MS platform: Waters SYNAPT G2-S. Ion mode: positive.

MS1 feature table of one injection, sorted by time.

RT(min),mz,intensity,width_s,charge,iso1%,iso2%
13.87,312.327,4.1e2,83,-,-,-
13.87,136.068,3.7e2,70,-,-,-
13.87,455.344,2.6e2,38,-,-,-
13.93,125.064,4.5e2,130,-,-,-
13.93,548.440,4.1e2,29,-,-,-
13.93,123.049,4.1e2,42,-,-,-
13.93,82.058,3.0e2,50,-,-,-
13.93,977.843,2.7e2,34,-,-,-
13.96,614.466,4.8e2,44,-,-,-
13.96,313.275,4.4e2,21,-,-,-
13.96,174.072,4.1e2,116,-,-,-
13.96,191.089,4.0e2,38,-,-,-
13.96,365.207,3.9e2,40,-,-,-
13.96,818.390,3.6e2,57,-,-,-
13.96,141.096,3.5e2,23,-,-,-
14.00,147.073,4.2e2,66,-,-,-
14.00,230.137,4.0e2,36,-,-,-
14.00,247.166,3.9e2,51,-,-,-
14.00,205.116,3.7e2,47,-,-,-
14.00,664.531,3.3e2,42,-,-,-
14.00,649.428,2.9e2,19,-,-,-
14.00,69.037,2.4e2,15,-,-,-
14.00,260.159,2.0e2,21,-,-,-
14.03,552.522,4.9e2,13,-,-,-
14.03,245.150,4.8e2,47,-,-,-
14.03,108.060,3.7e2,53,-,-,-
14.03,338.341,3.6e2,19,-,-,-
14.03,523.484,3.5e2,46,-,-,-
14.03,96.074,2.5e2,25,-,-,-
14.06,241.117,4.6e2,28,-,-,-
14.06,262.177,4.1e2,27,-,-,-
14.06,208.116,4.0e2,55,-,-,-
14.06,93.037,3.3e2,70,-,-,-
14.06,127.080,3.3e2,54,-,-,-
14.06,207.157,3.1e2,19,-,-,-
14.06,775.602,2.3e2,17,-,-,-
14.06,824.346,2.3e2,17,-,-,-
14.10,139.117,4.2e2,128,-,-,-
14.10,201.109,3.9e2,85,-,-,-
14.10,249.180,3.9e2,33,-,-,-
14.10,284.237,3.8e2,93,-,-,-
14.10,411.317,3.6e2,34,-,-,-
14.10,817.575,3.4e2,15,-,-,-
14.10,250.175,3.4e2,32,-,-,-
14.10,105.027,3.3e2,36,-,-,-
14.10,746.549,3.2e2,26,-,-,-
14.10,703.476,3.1e2,19,-,-,-
14.10,654.625,2.9e2,21,-,-,-
14.10,707.518,2.8e2,19,-,-,-
14.10,192.084,2.3e2,28,-,-,-
14.10,149.087,2.1e2,24,-,-,-
14.15,722.576,4.4e2,47,2,88,-
14.15,132.049,4.3e2,87,-,-,-
14.15,258.144,4.0e2,64,-,-,-
14.15,733.586,4.0e2,20,-,-,-
14.15,232.152,3.6e2,103,-,-,-
14.15,177.071,3.5e2,40,-,-,-
14.15,402.363,3.1e2,28,-,-,-
14.15,665.420,2.9e2,15,-,-,-
14.15,242.113,2.6e2,27,-,-,-
14.15,624.611,2.6e2,9,-,-,-
14.15,676.540,2.3e2,17,-,-,-
14.19,684.599,4.4e2,83,-,-,-
14.19,159.060,4.0e2,23,-,-,-
14.19,191.108,3.8e2,24,-,-,-
14.19,731.553,3.4e2,55,-,-,-
14.19,262.174,3.2e2,23,-,-,-
14.19,469.363,3.1e2,27,-,-,-
14.19,721.534,3.0e2,25,-,-,-
14.19,227.101,3.0e2,55,-,-,-
14.19,259.166,2.8e2,23,-,-,-
14.19,439.349,2.3e2,27,-,-,-
14.19,209.098,2.3e2,16,-,-,-
14.19,703.522,2.1e2,14,-,-,-
14.19,199.093,2.0e2,13,-,-,-
14.22,703.570,4.3e2,97,-,-,-
14.22,575.119,3.9e2,28,-,-,-
14.22,270.278,3.2e2,12,-,-,-
14.22,482.380,2.5e2,17,-,-,-
14.22,199.176,2.3e2,20,-,-,-
14.22,227.125,2.2e2,14,-,-,-
14.25,273.166,3.9e2,16,-,-,-
14.25,469.337,3.8e2,18,-,-,-
14.25,839.309,3.6e2,17,-,-,-
14.25,255.132,3.4e2,20,-,-,-
14.25,592.147,3.1e2,19,-,-,-
14.25,536.175,2.5e2,14,-,-,-
14.28,354.288,3.0e2,34,-,-,-
14.28,732.559,2.5e2,14,-,-,-
14.28,977.814,2.4e2,14,-,-,-
14.30,762.599,4.4e2,76,-,-,-
14.30,565.327,3.9e2,19,-,-,-
14.30,577.220,3.5e2,26,-,-,-
14.30,232.808,2.6e2,12,-,-,-
14.30,1020.259,2.3e2,26,-,-,-
14.30,326.383,2.1e2,12,-,-,-
14.36,394.879,4.1e2,10,-,-,-
14.36,274.870,3.3e2,12,-,-,-
14.36,381.185,3.1e2,12,-,-,-
14.36,689.495,3.0e2,19,-,-,-
